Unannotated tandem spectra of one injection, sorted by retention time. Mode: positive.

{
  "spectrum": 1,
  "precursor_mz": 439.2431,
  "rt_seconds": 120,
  "mz_values": [439.2488, 379.2150, 337.2054, 320.1993, 319.1953, 135.0791],
  "intensity_values": [14, 17, 22, 2, 100, 2]
}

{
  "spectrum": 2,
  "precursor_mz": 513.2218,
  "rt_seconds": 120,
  "mz_values": [513.2230, 478.4065, 457.1529, 432.4086, 337.2087, 319.2016, 251.0016, 232.9807, 195.0330, 186.0873, 184.0783, 148.8927],
  "intensity_values": [97, 3, 100, 2, 2, 3, 3, 6, 5, 4, 4, 3]
}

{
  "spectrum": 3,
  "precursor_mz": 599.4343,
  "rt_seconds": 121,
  "mz_values": [599.4385, 337.2078, 319.1945],
  "intensity_values": [67, 27, 100]
}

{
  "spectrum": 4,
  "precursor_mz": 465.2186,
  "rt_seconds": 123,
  "mz_values": [465.2168, 433.1539, 430.3477, 430.0922, 409.1061, 405.1876, 377.0941, 331.1455, 313.1399, 281.1056, 237.1610, 235.1471, 234.1380, 225.0686, 223.1510, 220.1241, 213.0547, 197.0742, 195.0374, 167.0641, 131.0852, 119.0855],
  "intensity_values": [39, 11, 12, 8, 8, 7, 10, 88, 10, 9, 31, 100, 8, 6, 13, 36, 10, 13, 11, 8, 8, 7]
}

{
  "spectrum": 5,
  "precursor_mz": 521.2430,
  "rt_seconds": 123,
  "mz_values": [510.3524, 504.2669, 503.4177, 503.3985, 503.3213, 476.2996, 467.3970, 467.3796, 465.1789, 462.2411, 461.2116, 461.1931, 433.1770, 409.1157, 401.1971, 314.1162, 285.1867, 259.0124, 213.0510, 195.0376, 184.0742, 147.0197],
  "intensity_values": [6, 4, 11, 13, 3, 3, 3, 7, 100, 5, 12, 4, 4, 8, 31, 3, 3, 37, 19, 11, 8, 4]
}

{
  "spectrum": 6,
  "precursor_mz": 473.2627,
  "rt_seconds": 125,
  "mz_values": [473.2670, 353.2457, 195.0335, 59.0631],
  "intensity_values": [100, 1, 7, 19]
}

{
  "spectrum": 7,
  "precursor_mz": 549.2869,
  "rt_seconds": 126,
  "mz_values": [532.2738, 531.3710, 504.2589, 490.2433, 489.2440, 489.2256, 408.3184, 398.2061, 397.1960, 366.2965, 264.1319, 263.1262, 195.0358, 185.0884, 185.0723, 184.0725, 120.0911, 119.0843, 105.1112, 104.1078, 86.0981, 59.0630],
  "intensity_values": [100, 20, 9, 40, 7, 5, 4, 4, 7, 3, 5, 5, 8, 3, 5, 53, 9, 15, 4, 23, 3, 15]
}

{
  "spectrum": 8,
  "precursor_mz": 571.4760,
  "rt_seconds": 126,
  "mz_values": [554.4343, 512.2784, 372.2293, 371.2265, 328.2024, 327.2018, 283.1769, 265.1675, 222.1405, 221.1389, 178.1158, 177.1114, 134.0893, 133.0862, 90.0647, 89.0601],
  "intensity_values": [27, 4, 100, 75, 4, 4, 4, 3, 3, 4, 6, 13, 8, 25, 3, 16]
}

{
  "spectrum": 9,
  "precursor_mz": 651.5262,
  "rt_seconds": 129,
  "mz_values": [651.5286, 595.2628, 595.2421, 511.3833, 511.3577, 219.1717, 195.0358, 184.0750, 147.0805, 59.0627],
  "intensity_values": [100, 4, 1, 1, 10, 2, 7, 6, 1, 9]
}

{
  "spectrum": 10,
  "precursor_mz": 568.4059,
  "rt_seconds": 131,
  "mz_values": [568.4072, 533.4581, 510.3565, 508.7015, 492.3472, 374.3031, 184.0707, 104.1094, 59.0631],
  "intensity_values": [17, 5, 100, 3, 4, 5, 10, 6, 3]
}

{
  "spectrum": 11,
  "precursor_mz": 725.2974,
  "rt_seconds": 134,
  "mz_values": [725.3020, 531.2841, 237.0821, 195.0354, 134.9817, 116.9676],
  "intensity_values": [79, 3, 10, 100, 3, 10]
}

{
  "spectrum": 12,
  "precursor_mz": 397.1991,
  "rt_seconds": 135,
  "mz_values": [397.2025, 380.3371, 380.2188, 362.1975, 352.3155, 315.1626, 314.2023, 314.1655, 296.2022, 295.1929, 287.1353, 263.1288, 198.1337, 197.1320, 150.0261, 149.0210, 135.0938, 133.0699, 119.0848, 101.0664, 91.0558],
  "intensity_values": [100, 7, 3, 6, 17, 12, 12, 1, 9, 6, 6, 15, 2, 9, 5, 8, 2, 6, 50, 2, 2]
}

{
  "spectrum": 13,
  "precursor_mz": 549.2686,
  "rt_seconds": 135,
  "mz_values": [532.2776, 531.2759, 489.2155, 412.1823, 398.2034, 397.2016, 264.1303, 263.1277, 133.0643, 120.0891, 119.0860],
  "intensity_values": [100, 5, 3, 4, 7, 3, 5, 6, 5, 9, 26]
}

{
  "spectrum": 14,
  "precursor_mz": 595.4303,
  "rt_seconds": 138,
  "mz_values": [595.4317, 577.4873, 577.4675, 577.4251, 560.5006, 560.4728, 559.4734, 542.4747, 541.4595, 535.3177, 535.2296, 535.1683, 523.4462, 475.2367, 463.3761, 447.3737, 429.3682, 405.3682, 401.1928, 316.1948, 305.2432, 279.2354],
  "intensity_values": [100, 6, 12, 7, 2, 13, 20, 2, 4, 4, 2, 2, 5, 6, 3, 4, 5, 3, 15, 4, 2, 3]
}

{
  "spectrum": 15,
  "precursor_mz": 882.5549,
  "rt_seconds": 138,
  "mz_values": [882.5612, 822.4366, 780.4150, 626.3232, 570.2320, 550.3036, 549.3036, 533.2800, 532.2783, 394.3524, 377.3248, 195.1232, 119.0878],
  "intensity_values": [10, 5, 3, 2, 3, 7, 7, 12, 13, 100, 62, 41, 3]
}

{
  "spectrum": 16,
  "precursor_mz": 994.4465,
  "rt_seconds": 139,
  "mz_values": [994.4382, 977.3830, 934.4899, 921.3754, 880.1746, 546.3538, 506.2426, 489.2169, 433.1626, 433.1456, 377.0899],
  "intensity_values": [26, 7, 4, 7, 9, 5, 25, 100, 15, 11, 42]
}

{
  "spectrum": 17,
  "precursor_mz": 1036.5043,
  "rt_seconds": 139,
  "mz_values": [1036.5048, 548.3000, 548.2673, 547.2772, 531.2743, 506.3593, 489.2198, 411.1851, 397.1987, 133.0624, 119.0860],
  "intensity_values": [34, 44, 4, 3, 100, 7, 3, 4, 7, 2, 4]
}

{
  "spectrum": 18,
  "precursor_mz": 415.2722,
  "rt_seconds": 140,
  "mz_values": [373.2276, 355.2172, 331.2126, 313.2032, 295.1950, 119.0847],
  "intensity_values": [7, 22, 3, 59, 100, 5]
}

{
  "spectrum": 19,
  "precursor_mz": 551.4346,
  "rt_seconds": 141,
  "mz_values": [551.4338, 534.2899, 533.4646, 533.2886, 490.2246, 414.1903, 399.1975, 357.2976, 355.2850, 331.2148, 313.2060, 310.1260, 295.1946, 294.9833, 265.1322, 264.1304, 238.1669, 237.1659, 236.1502, 133.0623, 120.0929, 119.0861],
  "intensity_values": [92, 71, 8, 10, 5, 7, 3, 3, 4, 4, 40, 3, 100, 3, 4, 4, 13, 4, 2, 3, 11, 14]
}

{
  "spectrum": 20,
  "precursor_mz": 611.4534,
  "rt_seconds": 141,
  "mz_values": [611.4546, 594.4783, 576.4677, 569.4384, 558.4581, 551.4323, 540.4459, 491.2142, 476.3773, 404.3629, 403.3496, 355.2197, 331.2126, 314.2454, 313.2070, 297.2381, 296.2314, 295.1942, 294.2602, 280.2377, 279.2309, 278.2255],
  "intensity_values": [31, 27, 42, 14, 22, 92, 5, 5, 3, 11, 3, 15, 6, 4, 47, 4, 6, 100, 3, 9, 12, 7]
}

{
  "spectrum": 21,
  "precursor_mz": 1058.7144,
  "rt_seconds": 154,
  "mz_values": [1058.7181, 1055.3418, 1047.7421, 966.6069, 797.0359, 785.4239, 546.3660, 546.3483, 538.3631, 526.3683, 525.3814, 524.3971, 524.3713, 184.0715, 104.1081],
  "intensity_values": [100, 1, 18, 2, 1, 1, 1, 2, 1, 2, 1, 1, 6, 1, 1]
}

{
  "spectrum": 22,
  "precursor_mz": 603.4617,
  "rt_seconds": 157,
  "mz_values": [603.4644, 339.2209, 321.2099],
  "intensity_values": [98, 32, 100]
}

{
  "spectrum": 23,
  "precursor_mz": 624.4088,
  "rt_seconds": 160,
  "mz_values": [624.4095, 622.3391, 607.4485, 607.3176, 589.4615, 580.3284, 571.4507, 564.3274, 562.3117, 561.4743, 546.3484, 525.3936, 525.3685, 524.3664, 508.2970, 506.3031, 506.2851, 503.2474, 487.2862, 185.0791, 184.0747, 59.0631],
  "intensity_values": [100, 3, 4, 3, 7, 4, 3, 3, 27, 3, 6, 2, 15, 8, 6, 6, 6, 6, 3, 3, 7, 20]
}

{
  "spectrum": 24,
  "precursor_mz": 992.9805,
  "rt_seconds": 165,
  "mz_values": [992.9745, 696.3668, 695.3568, 654.3262, 637.3018, 581.2361, 354.3287, 59.0641],
  "intensity_values": [7, 3, 80, 19, 100, 16, 3, 2]
}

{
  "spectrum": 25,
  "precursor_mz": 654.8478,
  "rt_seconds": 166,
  "mz_values": [638.3085, 637.3016, 582.2441, 581.2401, 525.1779, 469.1148, 393.0854, 337.0233],
  "intensity_values": [16, 100, 6, 70, 21, 4, 6, 7]
}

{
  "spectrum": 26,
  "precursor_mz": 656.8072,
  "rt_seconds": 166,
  "mz_values": [656.8076, 654.3350, 639.3090, 637.3004, 583.2467, 582.2466, 581.2363, 527.1816, 526.1793, 525.1724, 394.0899, 337.0219],
  "intensity_values": [6, 2, 100, 18, 40, 9, 9, 8, 4, 3, 2, 2]
}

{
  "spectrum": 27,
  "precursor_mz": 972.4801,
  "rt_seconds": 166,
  "mz_values": [972.4802, 654.3268, 637.3027, 581.2401],
  "intensity_values": [21, 25, 100, 14]
}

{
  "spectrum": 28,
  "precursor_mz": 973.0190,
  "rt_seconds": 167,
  "mz_values": [655.3293, 654.3269, 638.3066, 637.3035, 582.2460, 581.2413, 525.1800],
  "intensity_values": [9, 23, 37, 100, 4, 17, 3]
}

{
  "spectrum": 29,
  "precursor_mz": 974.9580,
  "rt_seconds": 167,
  "mz_values": [974.9587, 659.2954, 659.2719, 656.3481, 655.3597, 655.3326, 654.3307, 640.3138, 640.2958, 639.3079, 638.3372, 638.3057, 637.3043, 583.2478, 582.2447, 581.2392, 580.3531, 526.1733, 525.1684],
  "intensity_values": [73, 33, 16, 4, 6, 5, 17, 5, 4, 19, 7, 27, 100, 4, 11, 25, 3, 5, 3]
}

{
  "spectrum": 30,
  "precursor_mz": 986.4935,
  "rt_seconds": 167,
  "mz_values": [986.4846, 682.3595, 676.2475, 675.2487, 654.3322, 639.2967, 638.3051, 637.3005],
  "intensity_values": [21, 86, 5, 17, 20, 8, 8, 100]
}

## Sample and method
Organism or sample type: Homo sapiens
Method: positive mode
Treatment: aromatase inhibitor therapy
Clinical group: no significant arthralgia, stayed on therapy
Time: 3 months
Material: serum
Project: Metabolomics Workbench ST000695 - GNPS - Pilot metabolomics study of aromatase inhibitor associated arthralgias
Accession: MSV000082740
